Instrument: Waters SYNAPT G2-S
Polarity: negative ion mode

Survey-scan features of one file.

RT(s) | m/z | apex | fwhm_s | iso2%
545 | 116.929 | 2.2e4 | 71 | -
547 | 297.152 | 2.0e4 | 16 | 5
547 | 321.209 | 7.9e3 | 13 | 8
547 | 658.234 | 5.5e3 | 4 | -
548 | 568.266 | 2.0e5 | 12 | 5
548 | 590.248 | 2.2e4 | 12 | -
548 | 622.305 | 1.0e4 | 20 | 6
548 | 660.312 | 9.3e3 | 6 | 11
548 | 668.190 | 8.8e3 | 13 | 20
548 | 520.267 | 5.9e3 | 8 | 9
549 | 395.309 | 7.7e5 | 4 | 3
549 | 544.266 | 6.2e4 | 7 | -
549 | 463.296 | 5.9e4 | 4 | -
549 | 441.314 | 5.1e4 | 4 | -
549 | 495.234 | 2.2e4 | 4 | -
549 | 507.271 | 1.5e4 | 17 | -
549 | 535.226 | 1.4e4 | 4 | -
549 | 555.270 | 1.1e4 | 13 | -
549 | 394.303 | 7.5e3 | 4 | -
549 | 362.241 | 5.6e3 | 4 | -
551 | 337.238 | 1.0e4 | 4 | -
552 | 498.261 | 2.0e5 | 5 | 4
552 | 566.247 | 2.1e4 | 6 | -
552 | 598.185 | 2.0e4 | 3 | -
552 | 301.217 | 8.7e3 | 4 | -
552 | 638.178 | 6.0e3 | 3 | -
554 | 586.313 | 1.3e5 | 4 | 5
554 | 526.292 | 4.9e4 | 5 | 5
554 | 658.240 | 2.4e4 | 4 | 10
554 | 481.234 | 9.8e3 | 13 | 8
554 | 654.300 | 5.0e3 | 4 | -
555 | 309.173 | 1.5e4 | 11 | -
556 | 361.237 | 7.4e3 | 5 | -
556 | 434.234 | 6.3e3 | 10 | 6
557 | 395.309 | 1.5e6 | 3 | 3
557 | 813.605 | 7.7e4 | 3 | -
557 | 535.226 | 2.4e4 | 4 | -
557 | 612.313 | 6.9e3 | 5 | -
557 | 531.281 | 6.4e3 | 4 | -
558 | 463.296 | 5.4e4 | 5 | 5
558 | 394.303 | 3.0e4 | 4 | -
558 | 386.235 | 2.5e4 | 10 | 6
558 | 495.234 | 2.3e4 | 3 | -
558 | 474.261 | 1.4e4 | 4 | -
558 | 695.480 | 7.1e3 | 4 | -
558 | 453.268 | 6.8e3 | 3 | -
558 | 391.283 | 6.0e3 | 4 | -
558 | 989.583 | 5.0e3 | 4 | -
559 | 498.261 | 1.6e5 | 5 | 4
559 | 598.185 | 1.5e4 | 5 | -
559 | 512.298 | 1.4e4 | 5 | -
559 | 452.276 | 1.0e4 | 5 | -
560 | 571.287 | 2.4e5 | 13 | 4
560 | 432.220 | 2.5e4 | 9 | 4
560 | 562.313 | 1.9e4 | 7 | -
560 | 450.261 | 1.1e4 | 4 | -
560 | 410.235 | 9.9e3 | 10 | 6
560 | 285.206 | 6.9e3 | 5 | -
560 | 634.240 | 5.3e3 | 7 | -
562 | 586.312 | 3.7e4 | 5 | -
562 | 526.292 | 2.0e4 | 5 | -
562 | 502.292 | 1.2e4 | 6 | 5
562 | 279.163 | 7.0e3 | 19 | 5
562 | 658.241 | 7.0e3 | 5 | -
562 | 639.274 | 6.4e3 | 11 | -
563 | 686.328 | 1.0e5 | 6 | 7
563 | 538.313 | 3.1e4 | 5 | 6
563 | 478.292 | 1.4e4 | 5 | -
563 | 786.252 | 8.4e3 | 6 | 17
563 | 610.243 | 6.0e3 | 3 | -
564 | 638.329 | 2.2e4 | 5 | 7
564 | 353.199 | 1.1e4 | 11 | 3
565 | 662.328 | 9.9e4 | 5 | 7
565 | 275.168 | 1.3e4 | 19 | -
565 | 762.252 | 8.0e3 | 5 | -
567 | 345.171 | 8.2e3 | 14 | -
567 | 417.101 | 4.8e3 | 14 | -
568 | 277.184 | 3.8e5 | 18 | 3
568 | 489.258 | 6.9e3 | 59 | -
569 | 450.261 | 9.7e4 | 4 | 4
569 | 550.186 | 1.2e4 | 4 | -
569 | 518.247 | 7.0e3 | 4 | -
570 | 686.328 | 1.2e5 | 6 | 7
570 | 656.318 | 1.3e4 | 6 | 11
570 | 786.252 | 9.0e3 | 5 | -
570 | 397.225 | 7.2e3 | 9 | 7
571 | 632.318 | 1.4e4 | 5 | -
573 | 538.313 | 8.5e4 | 5 | 5
573 | 311.168 | 5.3e4 | 13 | 4
573 | 478.292 | 5.2e4 | 5 | 4
573 | 319.230 | 1.2e4 | 62 | 2
573 | 610.243 | 1.1e4 | 5 | 14
573 | 667.304 | 9.0e3 | 11 | -
573 | 770.497 | 7.3e3 | 5 | -
573 | 762.253 | 6.9e3 | 6 | 16
573 | 739.235 | 5.2e3 | 10 | 8
574 | 597.302 | 1.1e5 | 14 | -
574 | 662.328 | 9.0e4 | 6 | 7
574 | 638.328 | 2.7e4 | 5 | 8
575 | 524.276 | 1.2e6 | 4 | 4
575 | 624.201 | 2.0e5 | 4 | 9
575 | 327.232 | 3.7e4 | 4 | -
575 | 592.264 | 2.9e4 | 4 | 9
575 | 824.447 | 1.1e4 | 4 | -
575 | 1146.580 | 1.1e4 | 4 | -
575 | 664.193 | 9.1e3 | 4 | -
575 | 622.206 | 6.3e3 | 4 | -
575 | 283.243 | 5.8e3 | 4 | -
575 | 802.466 | 5.0e3 | 4 | -
576 | 1091.604 | 2.2e4 | 3 | 21
577 | 500.277 | 8.8e5 | 3 | 3
577 | 612.328 | 4.4e5 | 4 | 5
577 | 476.277 | 1.9e5 | 4 | -
577 | 552.307 | 1.6e5 | 4 | -
577 | 600.201 | 1.5e5 | 4 | 8
577 | 1067.604 | 1.1e5 | 3 | 16
577 | 684.258 | 5.1e4 | 4 | 12
577 | 576.201 | 3.0e4 | 4 | -
577 | 844.512 | 2.3e4 | 4 | 17
577 | 656.318 | 1.5e4 | 5 | -
577 | 568.264 | 1.3e4 | 5 | -
577 | 1023.540 | 9.5e3 | 4 | -
577 | 1166.644 | 7.0e3 | 3 | -
577 | 1179.655 | 5.9e3 | 3 | -
577 | 271.227 | 5.7e3 | 4 | -
577 | 598.206 | 5.1e3 | 5 | -
578 | 303.232 | 4.7e4 | 4 | -
578 | 1019.605 | 2.6e4 | 3 | 16
579 | 564.329 | 6.4e5 | 4 | 4
579 | 504.308 | 2.9e5 | 4 | 3
579 | 279.232 | 3.4e4 | 5 | -
579 | 632.317 | 2.2e4 | 4 | -
579 | 1131.656 | 5.6e3 | 4 | -
580 | 599.318 | 1.6e6 | 12 | 5
580 | 588.328 | 3.4e5 | 4 | 4
580 | 528.308 | 1.4e5 | 4 | 4
580 | 636.258 | 5.2e4 | 4 | 10
580 | 660.258 | 2.7e4 | 4 | 12
580 | 483.271 | 2.7e4 | 13 | -
580 | 796.512 | 1.8e4 | 5 | -
580 | 362.236 | 1.0e4 | 15 | 7
580 | 820.512 | 9.3e3 | 4 | 16
580 | 608.318 | 6.7e3 | 4 | -
580 | 1118.645 | 6.1e3 | 4 | 19
581 | 1043.604 | 4.3e4 | 5 | 16
581 | 483.310 | 1.1e4 | 5 | -
582 | 524.276 | 9.4e5 | 4 | 4
582 | 624.201 | 1.4e5 | 4 | 9
582 | 699.242 | 2.0e4 | 7 | 15
582 | 592.263 | 1.9e4 | 4 | -
582 | 496.266 | 1.1e4 | 11 | 7
582 | 1146.578 | 1.0e4 | 4 | -
582 | 622.206 | 5.1e3 | 4 | -
584 | 612.329 | 2.9e5 | 4 | 11
584 | 552.308 | 1.3e5 | 4 | -
584 | 684.259 | 3.5e4 | 4 | 13
584 | 844.513 | 1.1e4 | 5 | 19
584 | 1166.644 | 5.0e3 | 4 | -
585 | 500.277 | 8.7e5 | 5 | 3
585 | 600.202 | 1.3e5 | 5 | 9
585 | 1067.605 | 5.3e4 | 7 | 17
585 | 568.264 | 1.6e4 | 5 | -
586 | 476.277 | 3.0e5 | 4 | -
586 | 576.202 | 3.8e4 | 4 | -
586 | 544.264 | 7.4e3 | 4 | -
587 | 526.292 | 5.8e4 | 3 | -
587 | 660.259 | 2.2e4 | 4 | -
587 | 1019.605 | 1.0e4 | 4 | -
587 | 820.512 | 5.7e3 | 4 | -
588 | 588.328 | 1.7e5 | 4 | 5
588 | 528.308 | 9.1e4 | 4 | 4
588 | 509.287 | 1.9e4 | 16 | 9
589 | 564.329 | 5.3e5 | 4 | 4
589 | 504.308 | 3.2e5 | 4 | 3
589 | 636.259 | 5.9e4 | 4 | 9
589 | 279.232 | 1.4e4 | 6 | -
589 | 789.536 | 1.4e4 | 4 | -
589 | 796.513 | 1.2e4 | 4 | 16
589 | 1083.658 | 7.5e3 | 4 | -
589 | 632.315 | 4.8e3 | 4 | -
590 | 270.207 | 2.7e4 | 5 | -
590 | 554.323 | 1.1e4 | 4 | -
590 | 686.274 | 5.2e3 | 4 | -
591 | 295.227 | 1.0e4 | 5 | -
592 | 421.225 | 5.4e4 | 11 | 8
592 | 293.179 | 3.2e4 | 13 | 6
593 | 221.155 | 1.2e5 | 4 | -
593 | 388.252 | 1.1e4 | 14 | 8
593 | 546.280 | 5.1e3 | 6 | 9
595 | 614.329 | 2.5e5 | 6 | 5
595 | 526.292 | 3.4e4 | 5 | -
595 | 502.293 | 3.4e4 | 4 | -
595 | 714.253 | 1.9e4 | 5 | 15
595 | 585.303 | 7.9e3 | 22 | 10
595 | 464.277 | 7.3e3 | 5 | -
596 | 640.345 | 1.1e4 | 6 | -
596 | 485.326 | 1.0e4 | 5 | -
597 | 452.277 | 2.7e5 | 4 | 3
597 | 552.202 | 2.9e4 | 4 | -
597 | 520.265 | 1.4e4 | 4 | -
